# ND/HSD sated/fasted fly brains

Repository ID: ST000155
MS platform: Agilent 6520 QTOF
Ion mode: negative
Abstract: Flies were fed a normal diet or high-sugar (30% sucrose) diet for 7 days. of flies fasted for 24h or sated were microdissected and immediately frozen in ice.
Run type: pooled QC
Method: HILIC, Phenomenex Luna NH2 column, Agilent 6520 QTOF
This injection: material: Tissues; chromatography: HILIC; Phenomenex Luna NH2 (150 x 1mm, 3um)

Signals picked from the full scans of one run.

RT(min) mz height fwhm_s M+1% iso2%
22.07 254.953 8.2e2 19 - -
22.07 306.074 7.2e2 25 - -
22.07 339.893 7.2e2 8 - -
22.08 214.914 1.8e3 56 - -
22.08 236.910 7.1e2 20 - -
22.10 379.903 7.1e2 6 - -
22.12 287.910 8.5e2 14 - -
22.13 270.879 2.4e3 11 - -
22.15 497.898 9.0e2 13 - -
22.15 233.044 8.7e2 10 - -
22.17 260.917 1.1e3 19 - -
22.17 324.932 9.2e2 9 - -
22.18 149.967 2.2e3 11 - -
22.18 78.960 1.9e3 12 - -
22.18 557.860 7.7e2 13 - -
22.20 479.887 2.3e3 12 25 -
22.20 325.929 8.3e2 5 - -
22.20 383.898 7.6e2 8 - -
22.22 254.958 9.4e2 18 - -
22.22 427.903 7.8e2 9 - -
22.23 176.932 1.3e3 56 - -
22.23 372.967 1.3e3 9 - -
22.25 214.916 1.8e3 13 - -
22.25 176.980 1.1e3 31 - -
22.25 596.815 9.2e2 12 - -
22.25 560.807 7.3e2 50 - -
22.27 168.963 7.7e2 33 - -
22.28 639.779 8.7e2 17 - -
22.30 374.854 1.1e3 82 - -
22.30 198.954 9.2e2 17 - -
22.30 640.783 6.9e2 43 - -
22.32 301.015 8.7e2 23 - -
22.32 306.078 7.4e2 10 - -
22.33 353.858 1.1e3 75 - -
22.35 432.830 1.1e3 80 - -
22.35 399.865 9.7e2 24 - -
22.35 254.953 9.1e2 16 - -
22.35 330.846 8.4e2 31 - -
22.37 253.019 9.9e2 17 - -
22.37 270.930 9.8e2 15 - -
22.37 177.039 7.0e2 24 - -
22.38 276.879 7.1e2 37 - -
22.40 254.908 1.3e3 39 - -
22.40 312.981 7.7e2 25 - -
22.40 176.977 7.5e2 6 - -
22.40 332.890 7.1e2 15 - -
22.42 252.925 1.7e3 45 - -
22.43 175.957 8.4e2 24 - -
22.45 272.883 1.3e3 7 - -
22.45 431.834 8.3e2 94 - -
22.45 392.858 7.0e2 8 - -
22.47 150.941 1.0e3 9 - -
22.47 596.810 9.5e2 12 - -
22.47 287.911 8.9e2 31 - -
22.48 196.907 1.4e3 11 - -
22.48 233.045 9.4e2 19 - -
22.48 595.794 8.2e2 5 - -
22.50 150.938 1.0e3 34 - -
22.50 275.880 8.3e2 48 - -
22.50 152.932 7.0e2 13 - -
22.52 311.903 1.6e3 93 - -
22.52 176.047 1.4e3 21 - -
22.52 413.823 1.1e3 10 - -
22.52 306.079 9.2e2 13 - -
22.53 285.099 7.0e2 9 - -
22.55 318.889 1.8e3 66 - -
22.55 260.921 1.4e3 25 - -
22.57 212.917 8.7e2 7 - -
22.58 413.873 1.4e3 7 - -
22.60 343.996 1.7e3 58 - -
22.60 554.816 1.0e3 28 - -
22.60 295.885 7.4e2 21 - -
22.60 176.983 7.1e2 5 - -
22.62 399.859 1.1e3 17 - -
22.62 255.236 8.6e2 17 - -
22.62 276.929 7.9e2 46 - -
22.63 330.903 1.8e3 55 - -
22.63 551.814 7.8e2 22 - -
22.65 176.045 1.4e3 40 - -
22.65 339.896 1.3e3 51 - -
22.65 143.108 7.7e2 19 - -
22.67 311.904 1.5e3 19 - -
22.67 442.869 1.0e3 93 - -
22.67 233.045 8.2e2 11 - -
22.67 812.749 7.7e2 14 - -
22.67 408.876 7.5e2 18 - -
22.68 254.911 1.5e3 9 - -
22.68 198.954 8.6e2 22 - -
22.68 171.138 7.2e2 37 - -
22.68 613.786 7.2e2 41 - -
22.70 683.788 8.2e2 23 - -
22.70 463.025 7.4e2 11 - -
22.72 440.040 2.1e3 12 - -
22.72 390.867 1.6e3 96 - -
22.72 374.860 1.1e3 14 - -
22.72 448.008 9.8e2 12 - -
22.72 463.976 9.4e2 15 - -
22.72 301.012 7.0e2 38 - -
22.72 478.997 7.0e2 13 - -
22.73 503.998 1.7e3 10 - -
22.73 519.017 1.4e3 14 - -
22.73 448.002 1.0e3 8 - -
22.73 622.823 1.0e3 62 - -
22.73 291.086 9.4e2 16 - -
22.73 306.076 8.4e2 30 - -
22.73 502.837 8.2e2 44 - -
22.73 1034.990 7.5e2 95 - -
22.75 252.925 1.8e3 39 - -
22.75 354.855 1.4e3 86 - -
22.75 379.910 8.3e2 30 - -
22.75 463.020 8.1e2 9 - -
22.75 637.790 7.9e2 43 - -
22.77 270.933 8.7e2 10 - -
22.77 640.782 8.0e2 25 - -
22.78 533.812 1.7e3 72 - -
22.78 681.795 7.1e2 22 - -
22.78 362.897 7.1e2 41 - -
22.80 212.916 1.0e3 14 - -
22.80 442.874 9.8e2 6 - -
22.81 413.874 1.7e3 17 - -
22.81 441.869 1.4e3 6 - -
22.81 314.895 1.3e3 30 - -
22.83 596.818 1.1e3 9 - -
22.83 478.837 8.2e2 84 - -
22.85 313.900 1.1e3 14 - -
22.85 621.823 7.1e2 34 - -
22.86 596.806 1.3e3 19 - -
22.86 285.097 8.0e2 13 - -
22.86 330.845 7.7e2 11 - -
22.86 141.016 7.1e2 12 - -
22.88 612.786 1.2e3 73 - -
22.88 150.940 1.1e3 11 - -
22.88 254.957 9.9e2 40 - -
22.88 233.042 8.9e2 11 - -
22.88 276.879 7.4e2 10 - -
22.90 379.905 9.1e2 10 - -
22.90 208.072 8.3e2 15 - -
22.90 271.879 7.6e2 13 - -
22.91 442.868 1.4e3 20 - -
22.91 374.854 1.3e3 15 - -
22.91 211.919 7.1e2 15 - -
22.93 260.922 1.2e3 12 - -
22.93 332.888 9.9e2 20 - -
22.96 432.830 1.2e3 98 - -
22.96 595.797 9.7e2 9 - -
22.96 287.913 8.7e2 41 - -
22.96 177.041 8.6e2 15 - -
22.96 537.807 7.9e2 49 - -
22.98 134.972 8.6e2 15 - -
22.98 518.038 7.7e2 35 - -
23.00 175.956 7.3e2 49 - -
23.01 272.879 1.3e3 46 - -
23.01 98.953 1.3e3 27 - -
23.01 168.962 8.3e2 13 - -
23.01 519.035 7.8e2 8 - -
23.01 317.892 7.3e2 14 - -
23.03 517.037 2.2e3 21 - -
23.03 595.013 8.3e2 22 - -
23.03 337.061 7.1e2 6 - -
23.05 276.929 7.7e2 19 - -
23.06 343.073 1.6e3 29 - -
23.08 138.937 1.7e3 81 - -
23.08 260.917 1.4e3 18 - -
23.10 371.869 1.5e3 70 - -
23.10 596.813 1.3e3 23 - -
23.10 254.909 1.3e3 12 - -
23.10 168.964 7.7e2 20 - -
23.11 155.061 1.1e3 165 - -
23.11 373.860 8.3e2 22 - -
23.13 345.009 2.4e3 13 - -
23.13 330.906 1.8e3 11 - -
23.13 312.984 9.3e2 19 - -
23.15 285.097 8.3e2 26 - -
23.15 59.015 8.3e2 35 - -
23.16 272.883 1.2e3 27 - -
23.16 275.880 1.0e3 42 - -
23.16 208.070 8.9e2 16 - -
23.16 276.879 8.4e2 16 - -
23.18 295.887 8.7e2 38 - -
23.18 235.921 7.4e2 33 - -
23.20 372.865 1.7e3 9 - -
23.20 517.039 1.6e3 9 - -
23.20 176.979 1.1e3 60 - -
23.21 330.903 2.0e3 55 - -
23.21 374.858 1.1e3 14 - -
23.21 554.816 9.5e2 40 - -
23.23 214.914 2.1e3 27 - -
23.25 198.954 7.9e2 7 - -
23.25 392.854 7.8e2 23 - -
23.26 343.996 1.4e3 30 - -
23.26 283.263 7.5e2 18 - -
23.28 252.923 2.0e3 26 - -
23.28 452.824 7.4e2 7 - -
23.30 314.893 1.2e3 11 - -
23.30 150.937 1.0e3 7 - -
23.33 212.913 1.1e3 28 - -
23.33 348.859 8.8e2 22 - -
23.33 544.847 7.1e2 41 - -
23.35 276.928 7.6e2 32 - -
23.36 254.906 1.5e3 33 - -
23.36 499.843 1.3e3 94 - -
23.36 306.078 8.0e2 27 - -
23.40 134.973 1.1e3 24 - -
23.40 554.811 9.7e2 8 - -
23.40 1034.994 8.8e2 29 - -
23.40 838.752 7.6e2 10 - -
23.41 186.975 2.2e3 146 - -
23.41 956.977 1.6e3 19 - -
23.41 408.876 7.0e2 11 - -
23.43 996.011 1.8e3 42 34 -
23.43 1030.012 1.8e3 8 23 -
23.43 462.066 1.7e3 12 - -
23.43 312.982 9.8e2 13 - -
23.43 330.848 8.0e2 8 - -
23.43 1062.018 7.7e2 11 - -
23.45 308.507 1.4e3 11 - -
23.45 141.017 7.2e2 56 - -
23.46 230.530 2.1e3 14 - -
23.48 716.758 8.6e2 46 - -
23.48 613.784 7.1e2 72 - -
23.50 196.906 1.7e3 27 - -
23.50 551.817 7.9e2 48 - -
23.51 288.910 2.0e3 149 - -
23.51 399.863 1.6e3 118 - -
23.51 354.857 1.5e3 15 - -
23.51 176.932 1.5e3 66 - -
23.51 553.818 1.3e3 127 - -
23.51 492.796 8.4e2 18 - -
23.51 337.062 7.2e2 22 - -
23.53 374.853 1.3e3 27 - -
23.53 306.078 7.4e2 24 - -
23.53 276.882 7.1e2 22 - -
23.55 550.768 9.2e2 134 - -
23.55 168.963 8.8e2 38 - -
23.56 379.909 1.1e3 49 - -
23.56 681.794 9.9e2 37 - -
23.58 252.924 2.1e3 58 - -
23.58 287.911 7.9e2 22 - -
23.61 356.994 8.5e2 9 - -
23.61 452.825 7.5e2 24 - -
23.63 358.880 1.5e3 181 - -
23.63 353.858 1.4e3 104 - -
23.63 390.866 1.4e3 36 25 57
23.63 516.805 9.2e2 11 - -
23.63 255.233 9.2e2 56 - -
23.63 235.919 7.6e2 75 - -
23.63 408.821 7.3e2 23 - -
23.63 193.054 7.1e2 13 - -
23.68 196.908 1.3e3 5 - -
23.68 364.889 1.1e3 107 - -
23.68 254.958 1.1e3 15 - -
23.68 630.794 8.4e2 32 - -
23.70 254.909 1.6e3 15 - -
23.70 478.835 8.5e2 60 - -
23.70 672.753 7.5e2 67 - -
23.70 306.074 7.1e2 14 - -
23.71 559.809 7.0e2 62 - -
23.73 276.878 8.3e2 12 - -
23.73 175.956 8.0e2 18 - -
23.75 212.914 1.2e3 33 - -
23.76 157.124 1.3e3 103 - -
23.76 270.930 1.2e3 14 - -
23.78 196.905 1.7e3 11 - -
23.78 198.953 9.1e2 40 - -
23.78 348.859 8.2e2 10 - -
23.80 354.856 1.7e3 130 - -
23.80 655.794 1.2e3 119 - -
23.80 312.984 1.1e3 17 - -
23.80 521.847 7.0e2 14 - -
23.81 596.818 1.8e3 57 - -
23.81 374.852 1.3e3 7 - -
23.81 177.041 9.6e2 27 - -
23.81 408.876 9.1e2 11 - -
23.81 254.954 8.4e2 7 - -
23.83 560.806 1.5e3 71 - -
23.83 314.898 1.3e3 8 - -
23.83 253.020 1.1e3 42 - -
23.83 330.850 1.0e3 13 - -
23.85 332.892 8.4e2 15 - -
23.85 337.061 8.0e2 10 - -
23.86 413.875 1.6e3 10 - -
23.86 413.823 1.4e3 10 - -
23.86 364.893 1.0e3 15 - -
23.86 291.086 8.7e2 31 - -
23.86 176.980 8.4e2 45 - -
23.88 442.017 2.3e3 16 - -
23.90 400.859 8.8e2 34 - -
23.90 175.956 7.7e2 17 - -
23.91 760.767 1.5e3 139 - -
23.91 374.857 1.5e3 28 - -
23.91 233.045 1.0e3 9 - -
23.91 134.973 9.7e2 46 - -
23.93 311.903 2.0e3 114 - -
23.93 272.880 1.3e3 19 - -
23.93 681.792 1.1e3 179 - -
23.95 114.927 1.1e3 74 - -
23.95 1030.013 1.1e3 63 - -
23.95 312.979 8.7e2 10 - -
23.95 236.915 8.0e2 5 - -
23.96 196.909 1.5e3 32 - -
23.96 255.232 1.2e3 15 - -
23.96 392.856 8.6e2 41 - -
24.00 197.038 9.6e2 10 - -
24.01 214.914 2.2e3 164 - -
24.01 276.931 1.1e3 48 - -
24.01 337.059 7.7e2 10 - -
24.01 630.799 7.3e2 18 - -
24.03 716.765 8.2e2 8 - -
24.05 253.019 1.3e3 15 - -
24.06 260.919 1.6e3 106 - -
24.06 379.909 1.1e3 102 - -
24.06 761.766 9.8e2 104 - -
24.06 296.878 8.1e2 19 - -
24.06 291.086 7.3e2 12 - -
24.10 372.864 1.9e3 69 - -
24.10 595.798 9.9e2 63 - -
24.10 276.881 8.7e2 21 - -
24.10 597.814 7.7e2 23 - -
24.11 192.904 2.3e3 255 - -
24.11 275.881 1.2e3 47 - -
24.11 270.931 1.1e3 22 - -
24.11 762.765 8.2e2 120 - -
24.13 259.921 2.3e3 210 - -
24.13 639.784 1.3e3 50 - -
24.13 155.061 1.2e3 6 - -
24.13 381.904 7.1e2 18 - -
24.15 442.870 1.4e3 127 - -
24.15 197.039 1.2e3 33 - -
24.15 427.005 1.1e3 11 - -
24.15 332.888 1.1e3 23 - -
24.15 478.839 8.9e2 12 - -
24.16 212.916 9.5e2 8 - -
24.16 373.864 8.0e2 17 - -
24.16 630.792 7.5e2 12 - -
24.16 726.794 7.0e2 19 - -
24.16 543.849 7.0e2 23 - -
24.18 330.905 1.9e3 10 - -
24.18 137.937 1.6e3 156 - -
24.18 701.799 8.2e2 167 69 -
24.18 492.802 7.4e2 28 - -
24.18 684.786 7.3e2 63 - -
24.20 208.070 9.7e2 22 - -
24.20 330.845 7.6e2 8 - -
24.20 372.967 7.5e2 53 - -
24.21 682.790 1.6e3 190 - -
24.21 759.769 1.0e3 136 - -
24.21 272.883 9.8e2 9 - -
24.21 295.886 9.5e2 9 - -
24.21 478.834 7.3e2 22 - -
24.25 176.046 1.6e3 130 - -
24.25 254.957 1.0e3 52 - -
24.25 624.818 7.2e2 73 - -
24.26 416.872 2.4e3 178 - -
24.26 491.800 8.2e2 59 - -
24.26 699.792 7.5e2 45 - -
24.28 254.908 1.8e3 31 - -
24.28 198.952 7.6e2 13 - -
24.30 390.866 1.3e3 42 - -
24.30 253.021 1.1e3 11 - -
24.30 175.954 7.6e2 17 - -
24.31 288.910 2.2e3 65 - -
24.33 596.813 1.5e3 16 - -
24.33 260.921 1.4e3 25 - -
24.33 285.099 9.1e2 22 - -
24.35 285.048 1.3e3 159 - -
24.35 313.900 1.0e3 79 - -
24.35 459.830 8.4e2 64 - -
24.35 209.936 6.9e2 8 - -
24.36 640.782 1.0e3 95 - -
24.36 595.805 9.2e2 14 - -
24.36 551.818 8.0e2 23 - -
24.38 415.878 1.8e3 9 - -
24.38 499.842 1.7e3 108 - -
24.38 272.881 1.2e3 20 - -
24.38 516.808 7.7e2 5 - -
24.38 621.820 7.3e2 6 - -
24.40 314.895 1.5e3 46 - -
24.40 537.806 9.5e2 94 44 -
24.40 332.881 7.9e2 9 - -
24.40 337.060 7.6e2 14 - -
24.41 639.783 1.3e3 43 - -
24.41 196.904 1.3e3 7 - -
24.43 426.026 1.0e3 14 - -
24.45 699.797 8.8e2 56 - -
24.45 330.850 8.3e2 14 - -
24.45 287.912 7.0e2 19 - -
24.46 373.859 7.6e2 37 - -
24.51 455.835 1.8e3 167 - -
24.51 501.836 1.5e3 7 - -
24.51 350.856 7.0e2 13 - -
24.53 408.880 7.8e2 12 - -
24.55 155.062 1.1e3 22 - -
24.55 276.878 8.0e2 10 - -
24.56 597.821 8.3e2 119 - -
24.60 374.855 1.4e3 21 - -
24.60 275.879 8.9e2 10 - -
24.60 478.834 7.9e2 10 - -
24.61 431.834 9.1e2 66 - -
24.63 196.905 1.4e3 28 - -
24.63 276.929 9.4e2 18 - -
